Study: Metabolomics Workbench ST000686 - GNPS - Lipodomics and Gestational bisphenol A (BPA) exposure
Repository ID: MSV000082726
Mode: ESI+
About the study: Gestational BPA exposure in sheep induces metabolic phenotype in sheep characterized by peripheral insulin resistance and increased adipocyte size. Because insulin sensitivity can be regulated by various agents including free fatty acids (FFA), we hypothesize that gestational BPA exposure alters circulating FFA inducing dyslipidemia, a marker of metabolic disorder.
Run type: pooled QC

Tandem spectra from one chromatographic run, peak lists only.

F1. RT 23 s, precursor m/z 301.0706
120.965	4
136.940	100
202.969	6
218.943	31

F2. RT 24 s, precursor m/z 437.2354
114.892	11
191.042	3
272.823	3
281.009	6
294.875	5
338.906	2
339.001	4
354.886	3
354.972	5
355.006	5
355.039	2
355.066	5
355.126	3
355.986	2
356.041	2
377.012	2
377.180	3
437.234	100

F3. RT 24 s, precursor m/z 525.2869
112.895	10
114.892	27
136.940	13
165.966	17
218.942	7
260.927	7
262.926	16
278.899	39
284.973	8
300.944	13
345.943	7
360.957	18
426.766	8
426.936	9
427.947	12
442.904	26
443.909	16
525.287	100

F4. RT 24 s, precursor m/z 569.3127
112.895	17
136.939	24
193.997	28
210.011	13
218.941	22
291.038	14
292.877	19
306.911	16
307.013	97
308.017	16
389.951	16
389.991	23
404.992	13
405.999	21
471.023	29
471.913	13
487.014	12
569.311	100

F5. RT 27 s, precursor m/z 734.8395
112.895	13
136.939	16
218.941	17
234.917	11
276.901	23
292.874	81
300.945	17
316.919	28
398.922	9
456.881	37
472.854	30
480.926	13
538.882	23
554.856	67
570.830	19
578.900	10
636.860	37
734.837	100

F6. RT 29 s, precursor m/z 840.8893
136.941	5
300.946	9
398.929	4
425.137	31
426.139	28
427.138	55
453.169	34
454.173	62
455.171	100
464.950	4
480.928	11
562.932	9
578.906	9
660.910	10
676.876	4
742.833	5
742.906	5
840.892	27

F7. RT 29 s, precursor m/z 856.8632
136.937	17
300.948	15
316.842	16
316.921	18
398.835	15
398.931	18
414.900	25
455.183	16
471.166	26
480.930	42
496.906	15
578.908	49
676.800	20
698.808	16
759.010	17
796.792	17
826.873	40
856.851	100

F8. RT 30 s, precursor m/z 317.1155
136.940	100
218.943	38
234.917	16
317.115	43

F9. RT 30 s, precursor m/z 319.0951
94.930	9
135.079	3
136.939	28
138.938	51
138.991	2
160.901	6
176.874	3
218.945	10
220.941	24
233.037	6
234.921	3
236.915	9
237.106	3
237.145	2
274.910	10
301.220	2
302.177	2
319.097	100

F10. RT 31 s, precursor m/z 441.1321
96.924	1
112.896	5
136.940	1
160.903	1
176.875	1
178.875	1
260.937	1
276.906	6
277.083	4
283.050	1
311.131	3
380.923	1
405.301	1
441.133	100

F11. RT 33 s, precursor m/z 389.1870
83.050	3
105.070	35
106.074	36
107.082	5
121.067	4
129.053	4
147.064	9
166.076	3
223.031	3
278.007	6
291.152	4
307.010	5
329.096	3
331.045	7
353.242	3
354.236	4
372.230	8
389.190	100

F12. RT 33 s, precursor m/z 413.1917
119.085	7
133.065	9
136.943	8
165.980	4
194.015	3
241.182	4
247.034	4
279.124	4
291.024	5
309.032	3
331.165	6
341.100	4
352.876	13
353.028	100
377.228	3
395.243	6
395.314	3
413.194	57

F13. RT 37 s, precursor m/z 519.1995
437.195	100
459.177	3
519.195	10

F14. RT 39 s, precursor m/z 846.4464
119.086	14
135.081	4
281.139	8
415.213	100
432.239	44
846.444	17

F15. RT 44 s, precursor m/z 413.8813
88.111	4
100.114	4
119.085	100
120.091	5
133.064	20
134.067	12
135.080	12
175.018	12
263.126	19
264.134	7
280.123	7
353.027	9
354.030	6
369.177	5
379.257	5
379.284	13
397.203	4
397.302	8

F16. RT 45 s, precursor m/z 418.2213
91.054	2
118.074	2
119.086	84
120.089	81
121.092	24
122.096	4
133.064	3
134.069	2
135.081	6
136.083	5
137.085	2
283.144	2
418.220	100

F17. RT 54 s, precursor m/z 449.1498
147.115	2
163.015	4
227.046	2
260.992	6
337.024	45
389.343	3
393.087	100
413.342	6
431.351	11
449.149	75

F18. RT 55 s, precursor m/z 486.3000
88.112	43
89.117	1
100.111	1
102.127	1
118.120	1
119.085	2
391.351	1
405.367	1
415.354	3
433.367	3
451.341	2
451.374	2
468.380	3
469.346	1
469.384	3
486.299	100

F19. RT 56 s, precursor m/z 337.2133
59.064	2
95.091	2
119.084	3
123.084	2
133.063	10
141.068	1
145.101	3
159.115	1
187.108	3
235.176	2
238.151	1
253.059	2
277.183	3
277.216	2
305.214	4
319.193	3
319.265	4
337.213	100

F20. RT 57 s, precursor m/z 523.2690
88.109	1
260.992	1
261.997	1
337.024	1
338.029	2
365.139	3
389.188	1
389.197	1
393.088	5
394.092	7
437.194	2
449.148	6
450.152	27
463.144	1
467.191	1
506.220	3
523.268	100

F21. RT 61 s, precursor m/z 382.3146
83.087	4
88.110	3
89.060	11
114.092	2
127.148	4
133.085	8
177.110	6
186.126	3
187.114	6
239.150	19
258.034	7
301.142	12
322.987	8
332.269	6
346.027	6
365.293	100
382.315	58

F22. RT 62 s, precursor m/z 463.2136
59.062	17
155.088	9
224.174	5
307.208	7
349.236	13
365.130	8
380.965	6
381.110	45
403.303	10
407.085	6
418.223	6
422.176	17
427.317	8
428.323	14
445.332	15
445.363	8
446.121	10
463.209	100

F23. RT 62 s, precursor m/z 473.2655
59.062	35
391.189	1
413.340	1
437.340	1
455.347	3
471.740	2
473.265	100

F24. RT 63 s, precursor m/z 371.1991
57.070	4
59.062	100
111.045	5
129.054	12
157.098	6
175.014	47
185.131	9
203.145	4
241.180	10
259.076	11
259.189	10
268.261	26
268.277	6
280.103	7
289.178	5
315.135	84
353.206	13
371.199	97

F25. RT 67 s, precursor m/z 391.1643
71.086	4
71.090	2
113.133	4
149.022	80
167.032	11
207.042	2
209.149	2
241.120	8
269.043	3
279.159	9
287.053	3
331.042	24
331.174	5
335.099	5
355.261	8
356.286	5
373.270	10
391.163	100

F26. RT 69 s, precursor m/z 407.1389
123.080	1
130.078	1
147.115	1
209.188	1
285.160	1
305.251	1
324.981	2
347.153	2
347.256	2
351.093	6
389.332	2
407.142	100

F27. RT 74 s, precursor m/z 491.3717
104.110	4
184.073	25
264.265	3
323.114	10
331.260	5
341.247	5
345.284	3
359.254	4
379.166	6
431.253	3
432.219	3
435.226	5
437.347	4
447.338	2
455.345	5
473.364	31
489.768	3
491.370	100

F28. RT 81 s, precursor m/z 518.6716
95.087	7
104.107	19
135.119	8
146.981	43
159.064	14
184.072	46
313.274	42
381.303	13
405.299	6
455.189	26
458.380	7
459.249	100
460.255	15
461.201	7
473.194	8
483.378	9
500.381	9
501.397	14

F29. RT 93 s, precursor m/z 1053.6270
475.220	2
499.224	2
518.321	6
519.325	2
520.334	1
534.297	13
535.301	1
546.363	1
558.297	14
569.349	1
665.434	1
1013.652	1
1014.666	1
1023.654	1
1050.238	1
1053.632	100

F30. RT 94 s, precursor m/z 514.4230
89.059	5
100.113	3
104.109	6
125.001	23
133.084	13
134.089	9
166.064	6
177.110	6
179.116	4
184.074	63
313.275	13
327.200	7
328.206	31
329.207	35
414.757	5
415.210	7
497.394	5
514.422	100
